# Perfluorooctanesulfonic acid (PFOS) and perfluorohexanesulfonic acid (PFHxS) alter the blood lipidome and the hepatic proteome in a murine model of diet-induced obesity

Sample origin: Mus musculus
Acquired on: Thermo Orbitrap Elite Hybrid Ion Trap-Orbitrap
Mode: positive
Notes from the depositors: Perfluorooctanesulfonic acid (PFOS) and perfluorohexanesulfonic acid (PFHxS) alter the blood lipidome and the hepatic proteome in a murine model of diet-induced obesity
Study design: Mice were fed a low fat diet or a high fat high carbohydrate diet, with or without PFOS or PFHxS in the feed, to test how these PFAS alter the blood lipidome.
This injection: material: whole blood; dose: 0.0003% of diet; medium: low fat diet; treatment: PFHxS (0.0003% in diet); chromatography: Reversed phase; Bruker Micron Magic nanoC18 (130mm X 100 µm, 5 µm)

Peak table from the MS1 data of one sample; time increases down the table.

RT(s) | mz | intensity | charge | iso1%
2159 | 375.541 | 6.1e2 | - | -
2161 | 421.317 | 6.3e3 | 1 | 26
2161 | 477.379 | 4.9e3 | - | -
2161 | 376.547 | 3.1e3 | 1 | 26
2161 | 449.347 | 3.1e3 | - | -
2161 | 375.971 | 3.1e3 | 1 | 19
2161 | 1143.788 | 2.6e3 | 1 | 80
2161 | 376.661 | 2.4e3 | - | -
2161 | 375.856 | 2.3e3 | - | -
2161 | 376.574 | 2.2e3 | - | -
2161 | 375.963 | 2.1e3 | - | -
2161 | 375.920 | 2.0e3 | - | -
2161 | 375.826 | 1.9e3 | - | -
2161 | 375.940 | 1.9e3 | - | -
2161 | 376.600 | 1.8e3 | - | -
2161 | 438.180 | 1.7e3 | - | -
2161 | 376.786 | 1.7e3 | - | -
2161 | 434.312 | 1.6e3 | - | -
2161 | 375.708 | 1.6e3 | - | -
2161 | 376.744 | 1.3e3 | - | -
2161 | 383.215 | 1.3e3 | - | -
2161 | 376.670 | 1.1e3 | - | -
2161 | 398.680 | 8.1e2 | - | -
2164 | 382.208 | 2.6e3 | - | -
2164 | 375.747 | 1.6e3 | - | -
2164 | 376.633 | 1.5e3 | - | -
2164 | 376.645 | 1.1e3 | 3 | 53
2164 | 375.716 | 1.0e3 | - | -
2164 | 397.777 | 6.1e2 | - | -
2165 | 376.763 | 2.3e3 | - | -
2165 | 375.792 | 2.1e3 | - | -
2165 | 375.898 | 1.8e3 | - | -
2165 | 376.623 | 1.6e3 | - | -
2165 | 376.686 | 1.1e3 | - | -
2171 | 350.987 | 6.8e3 | - | -
2171 | 414.270 | 2.1e3 | - | -
2171 | 443.297 | 1.8e3 | - | -
2171 | 407.241 | 1.5e3 | - | -
2171 | 707.452 | 1.4e3 | - | -
2171 | 383.242 | 1.3e3 | - | -
2171 | 619.400 | 1.3e3 | - | -
2171 | 538.162 | 1.2e3 | - | -
2175 | 405.261 | 1.1e4 | 1 | 19
2175 | 361.234 | 1.1e4 | 1 | 23
2175 | 381.101 | 8.0e3 | 1 | 17
2175 | 399.021 | 7.0e3 | - | -
2175 | 463.130 | 6.8e3 | - | -
2175 | 536.164 | 4.5e3 | - | -
2175 | 610.182 | 4.4e3 | 1 | 46
2175 | 389.112 | 3.6e3 | - | -
2175 | 526.291 | 3.1e3 | - | -
2175 | 439.088 | 2.9e3 | - | -
2175 | 423.235 | 2.5e3 | - | -
2175 | 541.119 | 2.5e3 | - | -
2175 | 703.422 | 2.3e3 | - | -
2175 | 351.215 | 2.2e3 | - | -
2175 | 367.085 | 2.1e3 | - | -
2175 | 361.198 | 1.9e3 | - | -
2175 | 397.275 | 1.8e3 | - | -
2175 | 501.087 | 1.8e3 | - | -
2175 | 487.323 | 1.7e3 | - | -
2175 | 353.195 | 1.7e3 | - | -
2175 | 417.261 | 1.5e3 | - | -
2175 | 357.202 | 1.5e3 | - | -
2175 | 531.349 | 1.3e3 | - | -
2175 | 363.177 | 1.2e3 | - | -
2175 | 663.427 | 1.1e3 | - | -
2175 | 381.225 | 1.1e3 | - | -
2175 | 365.106 | 1.0e3 | - | -
2180 | 471.060 | 9.7e3 | 1 | 29
2180 | 467.102 | 5.8e3 | 1 | 31
2180 | 502.292 | 5.4e3 | 1 | 38
2180 | 417.224 | 4.7e3 | - | -
2180 | 395.147 | 4.6e3 | - | -
2180 | 379.122 | 4.5e3 | - | -
2180 | 449.287 | 4.5e3 | 1 | 27
2180 | 371.162 | 3.3e3 | - | -
2180 | 427.059 | 3.3e3 | - | -
2180 | 447.099 | 2.6e3 | - | -
2180 | 629.194 | 2.6e3 | - | -
2180 | 383.295 | 2.5e3 | - | -
2180 | 747.448 | 2.3e3 | - | -
2180 | 385.179 | 2.3e3 | - | -
2180 | 791.474 | 2.3e3 | - | -
2180 | 522.354 | 2.2e3 | - | -
2180 | 501.076 | 2.2e3 | - | -
2180 | 659.396 | 2.1e3 | - | -
2180 | 433.292 | 2.0e3 | - | -
2180 | 391.246 | 1.9e3 | - | -
2180 | 389.305 | 1.6e3 | - | -
2180 | 437.236 | 1.4e3 | - | -
2180 | 401.230 | 1.3e3 | - | -
2180 | 490.107 | 1.3e3 | - | -
2180 | 367.300 | 1.3e3 | - | -
2180 | 396.068 | 1.3e3 | - | -
2180 | 567.066 | 1.2e3 | - | -
2180 | 459.024 | 1.1e3 | - | -
2180 | 456.121 | 9.1e2 | - | -
2180 | 757.553 | 8.7e2 | - | -
2180 | 426.358 | 8.7e2 | - | -
2184 | 504.344 | 6.6e3 | 1 | 27
2184 | 529.137 | 4.1e3 | 1 | 32
2184 | 419.277 | 3.9e3 | - | -
2184 | 387.251 | 3.6e3 | - | -
2184 | 383.149 | 3.4e3 | - | -
2184 | 379.264 | 3.4e3 | - | -
2184 | 395.259 | 2.8e3 | - | -
2184 | 496.339 | 2.8e3 | - | -
2184 | 367.321 | 2.7e3 | - | -
2184 | 397.256 | 2.6e3 | - | -
2184 | 389.266 | 2.5e3 | - | -
2184 | 480.157 | 1.7e3 | - | -
2184 | 389.230 | 1.5e3 | - | -
2184 | 491.085 | 1.4e3 | - | -
2184 | 369.241 | 1.4e3 | - | -
2184 | 401.266 | 1.3e3 | - | -
2184 | 457.349 | 1.2e3 | - | -
2184 | 552.020 | 1.1e3 | - | -
2184 | 379.210 | 9.6e2 | - | -
2189 | 431.068 | 6.0e3 | 1 | 26
2189 | 471.308 | 2.3e3 | - | -
2189 | 362.913 | 2.2e3 | - | -
2189 | 608.391 | 2.1e3 | - | -
2189 | 429.262 | 1.9e3 | - | -
2189 | 373.198 | 1.2e3 | - | -
2189 | 549.038 | 1.2e3 | - | -
2193 | 582.910 | 1.1e4 | - | -
2193 | 371.277 | 2.9e3 | - | -
2193 | 393.210 | 1.6e3 | - | -
2193 | 810.555 | 1.3e3 | - | -
2193 | 447.287 | 1.2e3 | - | -
2196 | 363.214 | 1.1e4 | 1 | 19
2196 | 421.232 | 3.0e3 | - | -
2196 | 375.214 | 2.6e3 | - | -
2196 | 425.149 | 2.3e3 | - | -
2196 | 441.261 | 1.4e3 | - | -
2200 | 359.218 | 4.7e3 | - | -
2200 | 473.076 | 4.1e3 | - | -
2200 | 377.230 | 2.0e3 | - | -
2200 | 403.245 | 2.0e3 | - | -
2200 | 812.541 | 1.5e3 | - | -
2200 | 423.148 | 1.4e3 | - | -
2200 | 379.246 | 1.3e3 | - | -
2205 | 565.069 | 5.5e3 | - | -
2205 | 722.503 | 2.5e3 | - | -
2205 | 375.251 | 2.5e3 | - | -
2205 | 464.131 | 2.3e3 | - | -
2205 | 683.432 | 2.1e3 | - | -
2205 | 775.592 | 2.1e3 | - | -
2205 | 445.292 | 2.0e3 | - | -
2205 | 678.476 | 1.9e3 | - | -
2205 | 385.235 | 1.6e3 | - | -
2205 | 427.089 | 1.3e3 | - | -
2205 | 425.215 | 1.2e3 | - | -
2205 | 365.193 | 1.2e3 | - | -
2205 | 391.321 | 1.2e3 | - | -
2205 | 354.806 | 1.1e3 | - | -
2205 | 365.320 | 1.1e3 | - | -
2206 | 473.039 | 1.0e4 | 1 | 28
2206 | 605.549 | 9.8e3 | - | -
2206 | 367.209 | 9.8e3 | - | -
2206 | 395.063 | 7.1e3 | 1 | 19
2206 | 475.054 | 2.9e3 | - | -
2206 | 639.406 | 2.1e3 | - | -
2206 | 766.534 | 2.1e3 | - | -
2206 | 365.264 | 2.0e3 | - | -
2206 | 764.541 | 1.9e3 | - | -
2206 | 634.450 | 1.5e3 | - | -
2206 | 791.561 | 1.5e3 | - | -
2206 | 483.115 | 1.3e3 | - | -
2206 | 532.375 | 9.7e2 | - | -
2210 | 570.546 | 1.1e4 | - | -
2210 | 387.272 | 6.9e3 | - | -
2210 | 365.284 | 4.3e3 | - | -
2210 | 702.212 | 3.4e3 | - | -
2210 | 463.303 | 3.0e3 | - | -
2210 | 756.551 | 2.2e3 | - | -
2210 | 585.375 | 2.2e3 | - | -
2210 | 771.484 | 1.8e3 | - | -
2210 | 727.458 | 1.7e3 | - | -
2210 | 433.047 | 1.6e3 | - | -
2210 | 358.227 | 1.4e3 | - | -
2210 | 364.912 | 1.2e3 | - | -
2210 | 393.336 | 1.1e3 | - | -
2213 | 417.282 | 1.0e4 | - | -
2213 | 577.518 | 9.5e3 | - | -
2213 | 393.297 | 8.1e3 | 1 | 18
2213 | 380.200 | 5.5e3 | - | -
2213 | 507.328 | 3.3e3 | - | -
2213 | 469.081 | 3.0e3 | - | -
2213 | 413.323 | 1.8e3 | - | -
2213 | 480.309 | 1.5e3 | - | -
2213 | 406.350 | 1.4e3 | - | -
2213 | 367.246 | 1.3e3 | - | -
2213 | 383.331 | 1.2e3 | - | -
2213 | 381.298 | 1.2e3 | - | -
2213 | 494.316 | 1.0e3 | - | -
2217 | 410.221 | 7.1e3 | - | -
2217 | 489.106 | 5.8e3 | - | -
2217 | 425.287 | 5.1e3 | 1 | 25
2217 | 780.550 | 3.2e3 | - | -
2217 | 409.163 | 2.9e3 | - | -
2217 | 595.380 | 2.4e3 | - | -
2217 | 473.057 | 2.0e3 | - | -
2217 | 441.068 | 1.8e3 | - | -
2217 | 409.115 | 1.7e3 | - | -
2217 | 474.076 | 1.5e3 | - | -
2217 | 776.597 | 1.2e3 | - | -
2217 | 774.599 | 1.1e3 | - | -
2222 | 606.552 | 4.2e3 | 1 | 23
2222 | 551.354 | 2.6e3 | - | -
2222 | 374.102 | 1.4e3 | - | -
2222 | 425.110 | 1.3e3 | - | -
2222 | 383.026 | 1.3e3 | - | -
2226 | 603.533 | 5.1e3 | 1 | 42
2226 | 578.521 | 4.0e3 | - | -
2226 | 790.557 | 3.0e3 | - | -
2226 | 363.289 | 1.6e3 | - | -
2226 | 455.349 | 1.5e3 | - | -
2226 | 631.564 | 1.5e3 | - | -
2226 | 798.562 | 1.3e3 | - | -
2226 | 811.667 | 1.2e3 | - | -
2226 | 396.068 | 1.2e3 | - | -
2226 | 373.142 | 1.0e3 | - | -
2226 | 549.487 | 1.0e3 | - | -
2231 | 754.615 | 8.5e3 | - | -
2231 | 746.568 | 5.6e3 | - | -
2231 | 365.229 | 5.1e3 | - | -
2231 | 487.279 | 3.4e3 | 1 | 28
2231 | 485.359 | 1.7e3 | - | -
2231 | 451.320 | 1.7e3 | - | -
2231 | 725.555 | 1.7e3 | - | -
2231 | 403.282 | 1.6e3 | - | -
2231 | 503.071 | 9.4e2 | - | -
2235 | 364.261 | 1.0e4 | - | -
2235 | 571.549 | 4.3e3 | - | -
2235 | 720.589 | 3.7e3 | - | -
2235 | 471.097 | 2.8e3 | - | -
2235 | 810.600 | 2.4e3 | - | -
2235 | 781.553 | 1.6e3 | - | -
2235 | 599.501 | 1.6e3 | - | -
2235 | 752.556 | 1.2e3 | - | -
2235 | 354.610 | 1.2e3 | - | -
2235 | 399.039 | 1.1e3 | - | -
2235 | 567.065 | 9.8e2 | - | -
2238 | 703.573 | 8.2e3 | 1 | 44
2238 | 546.352 | 7.3e3 | - | -
2238 | 732.552 | 6.8e3 | 1 | 47
2238 | 628.193 | 4.9e3 | - | -
2238 | 708.168 | 4.2e3 | - | -
2238 | 723.491 | 2.4e3 | - | -
2238 | 703.212 | 2.1e3 | 1 | 69
2238 | 385.293 | 1.9e3 | - | -
2238 | 768.587 | 1.9e3 | - | -
2238 | 548.058 | 1.5e3 | - | -
2238 | 458.100 | 1.1e3 | - | -
2238 | 369.240 | 1.1e3 | - | -
2238 | 398.079 | 1.0e3 | - | -
2238 | 383.331 | 9.3e2 | - | -
2238 | 784.166 | 9.2e2 | - | -
2241 | 808.582 | 5.1e3 | 1 | 54
2241 | 719.576 | 2.4e3 | - | -
2241 | 443.276 | 2.2e3 | - | -
2241 | 566.069 | 2.0e3 | - | -
2241 | 369.261 | 1.5e3 | - | -
2241 | 575.502 | 1.3e3 | - | -
2241 | 365.136 | 1.3e3 | - | -
2241 | 365.106 | 1.2e3 | - | -
2241 | 718.537 | 1.1e3 | - | -
2241 | 367.085 | 1.0e3 | - | -
2242 | 407.147 | 1.0e4 | 1 | 21
2242 | 404.961 | 4.4e3 | - | -
2242 | 772.583 | 3.2e3 | - | -
2242 | 389.251 | 2.5e3 | - | -
2242 | 762.526 | 2.4e3 | 1 | 48
2242 | 812.615 | 1.1e3 | - | -
2244 | 621.076 | 1.0e3 | - | -
2244 | 378.277 | 8.9e2 | - | -
2246 | 735.571 | 5.5e3 | - | -
2246 | 630.191 | 1.7e3 | - | -
2246 | 465.127 | 1.4e3 | - | -
2246 | 566.052 | 9.6e2 | - | -
2249 | 437.215 | 6.4e3 | - | -
2249 | 730.573 | 3.3e3 | 1 | 51
2249 | 361.031 | 1.4e3 | - | -
2249 | 517.101 | 1.2e3 | - | -
2249 | 754.535 | 1.1e3 | - | -
2249 | 614.386 | 9.9e2 | - | -
2249 | 400.005 | 9.0e2 | - | -
2252 | 353.041 | 9.1e3 | - | -
2252 | 402.987 | 2.7e3 | - | -
2252 | 711.145 | 8.5e2 | - | -
2256 | 417.039 | 5.5e3 | - | -
2256 | 667.175 | 2.1e3 | 1 | 59
2256 | 788.542 | 1.9e3 | - | -
2256 | 363.022 | 1.2e3 | - | -
2256 | 433.065 | 8.1e2 | - | -
2258 | 620.290 | 8.8e3 | - | -
2258 | 603.263 | 7.8e3 | - | -
2258 | 374.244 | 4.3e3 | - | -
2258 | 736.575 | 1.5e3 | - | -
2258 | 467.159 | 1.3e3 | - | -
2258 | 967.249 | 1.0e3 | - | -
2258 | 1043.265 | 9.4e2 | - | -
2260 | 760.200 | 9.9e3 | 1 | 63
2260 | 763.197 | 2.1e3 | - | -
2260 | 491.035 | 2.1e3 | - | -
2260 | 773.587 | 1.8e3 | - | -
2260 | 360.067 | 1.6e3 | - | -
2260 | 409.133 | 1.4e3 | - | -
2260 | 409.115 | 1.1e3 | - | -
2260 | 838.557 | 1.0e3 | - | -
2260 | 739.649 | 1.0e3 | - | -
2260 | 370.085 | 9.9e2 | - | -
2260 | 772.620 | 9.4e2 | - | -
2260 | 858.583 | 8.9e2 | - | -
2260 | 836.217 | 8.9e2 | - | -
2265 | 545.078 | 6.6e3 | - | -
2265 | 763.593 | 5.3e3 | - | -
2265 | 747.607 | 3.3e3 | - | -
2265 | 747.571 | 3.0e3 | - | -
2265 | 709.165 | 2.9e3 | 1 | 48
2265 | 740.521 | 1.8e3 | - | -
2265 | 807.570 | 1.7e3 | - | -
2265 | 830.552 | 1.7e3 | - | -
2265 | 754.573 | 1.7e3 | - | -
2265 | 369.240 | 1.5e3 | - | -
2265 | 811.602 | 1.4e3 | - | -
2265 | 757.555 | 1.3e3 | - | -
2265 | 542.323 | 1.3e3 | - | -
2265 | 684.007 | 1.0e3 | - | -
2265 | 455.350 | 9.3e2 | - | -
2268 | 685.303 | 9.4e3 | - | -
2268 | 784.585 | 7.6e3 | 1 | 50
2268 | 397.078 | 5.4e3 | - | -
2268 | 393.261 | 2.5e3 | - | -
2268 | 721.592 | 1.6e3 | - | -
2268 | 550.386 | 1.4e3 | - | -
2268 | 396.062 | 1.1e3 | - | -
2268 | 398.327 | 1.1e3 | - | -
2268 | 381.298 | 1.0e3 | - | -
2268 | 744.553 | 1.0e3 | - | -
2268 | 1000.287 | 9.0e2 | - | -
2273 | 759.571 | 1.0e4 | - | -
2273 | 765.155 | 8.0e3 | - | -
2273 | 707.167 | 7.3e3 | - | -
2273 | 622.406 | 5.7e3 | 1 | 33
2273 | 455.120 | 4.0e3 | 1 | 27
2273 | 577.125 | 2.7e3 | - | -
2273 | 755.618 | 2.3e3 | - | -
2273 | 650.438 | 1.3e3 | - | -
2273 | 776.579 | 1.3e3 | - | -
2273 | 652.145 | 9.6e2 | - | -
2273 | 716.454 | 9.3e2 | - | -
2276 | 746.604 | 7.5e3 | - | -
2276 | 623.040 | 6.6e3 | - | -
2276 | 718.573 | 4.9e3 | - | -
2276 | 767.152 | 3.9e3 | - | -
2276 | 608.988 | 3.9e3 | - | -
2276 | 639.088 | 2.9e3 | - | -
2276 | 546.078 | 2.9e3 | - | -
2276 | 806.567 | 2.7e3 | - | -
2276 | 738.645 | 2.1e3 | - | -
2276 | 547.355 | 2.1e3 | - | -
2276 | 493.049 | 1.9e3 | - | -
2276 | 547.075 | 1.8e3 | - | -
2276 | 836.599 | 1.7e3 | - | -
2276 | 368.992 | 1.3e3 | - | -
2276 | 764.196 | 1.1e3 | - | -
2276 | 926.268 | 1.0e3 | - | -
2276 | 496.201 | 1.0e3 | - | -
2276 | 831.556 | 9.9e2 | - | -
2276 | 698.059 | 9.8e2 | - | -
2276 | 694.441 | 9.7e2 | - | -
2276 | 713.090 | 8.6e2 | - | -
2276 | 484.282 | 8.3e2 | - | -
2280 | 432.885 | 4.8e3 | - | -
2280 | 430.888 | 4.4e3 | - | -
2280 | 547.057 | 3.3e3 | - | -
2280 | 789.620 | 2.2e3 | - | -
2280 | 503.071 | 1.6e3 | - | -
2280 | 501.086 | 1.5e3 | - | -
2280 | 752.605 | 1.4e3 | - | -
2280 | 515.086 | 1.2e3 | - | -
2280 | 398.078 | 1.0e3 | - | -
2280 | 626.038 | 9.6e2 | - | -
2280 | 399.075 | 9.1e2 | - | -
2281 | 457.099 | 4.3e3 | 1 | 29
2281 | 474.039 | 1.3e3 | - | -
2281 | 607.115 | 1.3e3 | - | -
2281 | 367.300 | 1.3e3 | - | -
2281 | 493.013 | 1.1e3 | - | -
2281 | 471.308 | 1.0e3 | - | -
2281 | 459.061 | 9.9e2 | - | -
2281 | 814.631 | 9.4e2 | - | -
2281 | 755.577 | 9.0e2 | - | -
2281 | 497.343 | 9.0e2 | - | -
2281 | 553.016 | 8.1e2 | - | -
2283 | 766.155 | 5.5e3 | - | -
2283 | 702.438 | 2.5e3 | - | -
